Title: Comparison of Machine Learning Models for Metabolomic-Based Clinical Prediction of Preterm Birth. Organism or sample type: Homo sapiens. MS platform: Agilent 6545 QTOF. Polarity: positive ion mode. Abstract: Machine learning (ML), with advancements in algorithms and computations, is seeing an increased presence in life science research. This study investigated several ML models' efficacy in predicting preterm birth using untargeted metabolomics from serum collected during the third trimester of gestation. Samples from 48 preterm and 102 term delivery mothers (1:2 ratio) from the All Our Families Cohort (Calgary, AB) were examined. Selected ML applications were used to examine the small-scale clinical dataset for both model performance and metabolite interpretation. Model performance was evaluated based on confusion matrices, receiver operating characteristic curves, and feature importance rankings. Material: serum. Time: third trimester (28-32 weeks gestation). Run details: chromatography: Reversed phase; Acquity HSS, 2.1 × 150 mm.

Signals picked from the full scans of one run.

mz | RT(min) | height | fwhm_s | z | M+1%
383.203 | 6.84 | 7.1e2 | 4 | - | -
585.268 | 6.84 | 7.7e2 | 4 | - | -
155.106 | 6.85 | 8.1e2 | 4 | - | -
370.258 | 6.85 | 1.4e3 | 3 | - | -
425.212 | 6.85 | 7.8e2 | 3 | - | -
164.077 | 6.85 | 6.6e2 | 3 | - | -
448.263 | 6.86 | 1.5e3 | 8 | 2 | 45
292.189 | 6.86 | 1.1e3 | 5 | - | -
463.285 | 6.86 | 7.1e2 | 6 | - | -
177.088 | 6.86 | 6.7e2 | 5 | - | -
211.596 | 6.86 | 6.6e2 | 6 | - | -
317.182 | 6.86 | 7.4e2 | 4 | - | -
205.120 | 6.86 | 6.0e2 | 6 | - | -
271.189 | 6.86 | 5.5e2 | 3 | - | -
277.140 | 6.87 | 1.6e3 | 6 | 1 | 20
219.174 | 6.87 | 1.1e3 | 4 | - | -
470.778 | 6.88 | 6.1e2 | 9 | - | -
407.203 | 6.88 | 6.0e2 | 5 | - | -
160.956 | 6.88 | 5.6e2 | 62 | - | -
327.176 | 6.89 | 2.8e3 | 4 | 1 | 14
128.951 | 6.89 | 1.3e3 | 90 | - | -
470.276 | 6.90 | 1.2e3 | 7 | - | -
331.150 | 6.90 | 7.7e2 | 4 | - | -
389.213 | 6.90 | 1.0e3 | 7 | - | -
492.289 | 6.90 | 1.0e3 | 7 | 2 | 49
264.158 | 6.90 | 8.3e2 | 4 | - | -
487.213 | 6.91 | 3.4e3 | 3 | 1 | 20
337.124 | 6.91 | 1.8e3 | 3 | 1 | 20
263.161 | 6.91 | 1.8e3 | 4 | - | -
373.218 | 6.91 | 5.9e2 | 7 | - | -
369.142 | 6.91 | 5.8e2 | 5 | - | -
195.137 | 6.91 | 1.2e3 | 6 | - | -
238.145 | 6.91 | 1.1e3 | 4 | - | -
230.174 | 6.91 | 6.7e2 | 4 | - | -
302.044 | 6.92 | 1.8e3 | 4 | - | -
301.197 | 6.92 | 1.1e3 | 7 | - | -
332.068 | 6.92 | 8.2e2 | 4 | - | -
162.068 | 6.92 | 7.4e2 | 5 | - | -
97.101 | 6.92 | 5.9e2 | 3 | - | -
295.069 | 6.92 | 5.8e2 | 4 | - | -
257.047 | 6.92 | 5.5e2 | 4 | - | -
203.127 | 6.93 | 3.1e3 | 3 | - | -
282.101 | 6.93 | 2.3e3 | 4 | - | -
142.056 | 6.93 | 1.9e3 | 5 | - | -
471.192 | 6.93 | 1.8e3 | 3 | - | -
287.080 | 6.93 | 1.6e3 | 4 | - | -
263.125 | 6.93 | 1.4e3 | 5 | - | -
298.073 | 6.93 | 1.3e3 | 4 | - | -
458.158 | 6.93 | 1.2e3 | 3 | 1 | 48
271.151 | 6.93 | 1.0e3 | 5 | - | -
645.312 | 6.93 | 6.0e2 | 2 | - | -
157.123 | 6.94 | 3.9e3 | 3 | 1 | 12
132.549 | 6.94 | 3.7e3 | 4 | - | -
153.091 | 6.94 | 2.4e3 | 3 | - | -
112.036 | 6.94 | 1.8e3 | 4 | - | -
135.080 | 6.94 | 1.6e3 | 4 | - | -
465.175 | 6.94 | 1.2e3 | 3 | - | -
355.171 | 6.94 | 9.7e2 | 4 | - | -
310.086 | 6.94 | 7.8e2 | 4 | - | -
300.073 | 6.94 | 6.4e2 | 3 | - | -
107.086 | 6.94 | 1.5e3 | 4 | - | -
167.065 | 6.94 | 8.1e2 | 4 | - | -
490.273 | 6.94 | 6.4e2 | 2 | - | -
149.541 | 6.94 | 6.4e2 | 6 | - | -
309.061 | 6.94 | 6.2e2 | 5 | - | -
288.154 | 6.94 | 6.0e2 | 3 | - | -
514.301 | 6.94 | 5.6e2 | 9 | - | -
209.117 | 6.95 | 1.5e3 | 4 | - | -
198.185 | 6.95 | 7.3e2 | 3 | - | -
274.049 | 6.95 | 6.0e2 | 4 | - | -
91.054 | 6.95 | 5.6e2 | 6 | - | -
439.192 | 6.95 | 9.3e2 | 3 | - | -
326.051 | 6.95 | 9.1e2 | 6 | - | -
411.227 | 6.95 | 5.7e2 | 11 | - | -
241.119 | 6.96 | 1.2e3 | 4 | - | -
223.095 | 6.96 | 1.1e3 | 4 | - | -
423.197 | 6.97 | 2.1e3 | 4 | 1 | 21
217.047 | 6.97 | 1.2e3 | 4 | - | -
295.150 | 6.97 | 2.4e3 | 7 | - | -
279.038 | 6.97 | 2.4e3 | 4 | - | -
163.039 | 6.97 | 1.5e3 | 4 | - | -
251.161 | 6.97 | 1.2e3 | 14 | - | -
158.153 | 6.97 | 1.0e3 | 4 | - | -
433.240 | 6.97 | 7.0e2 | 8 | - | -
355.208 | 6.98 | 1.6e3 | 4 | - | -
283.114 | 6.98 | 6.5e2 | 3 | - | -
337.161 | 7.00 | 1.7e3 | 8 | - | -
265.104 | 7.01 | 3.7e3 | 4 | 1 | 13
169.086 | 7.01 | 6.3e2 | 10 | - | -
142.976 | 7.01 | 8.8e2 | 15 | - | -
689.296 | 7.01 | 6.9e2 | 3 | - | -
295.114 | 7.02 | 3.2e3 | 3 | 1 | 12
237.109 | 7.02 | 1.7e3 | 4 | - | -
96.960 | 7.04 | 5.8e2 | 72 | - | -
186.148 | 7.05 | 3.7e3 | 3 | 1 | 11
101.950 | 7.06 | 1.2e3 | 15 | - | -
283.151 | 7.06 | 8.1e2 | 4 | - | -
483.254 | 7.06 | 6.7e2 | 4 | - | -
447.291 | 7.06 | 1.4e3 | 7 | 1 | 26
173.165 | 7.06 | 7.9e2 | 4 | - | -
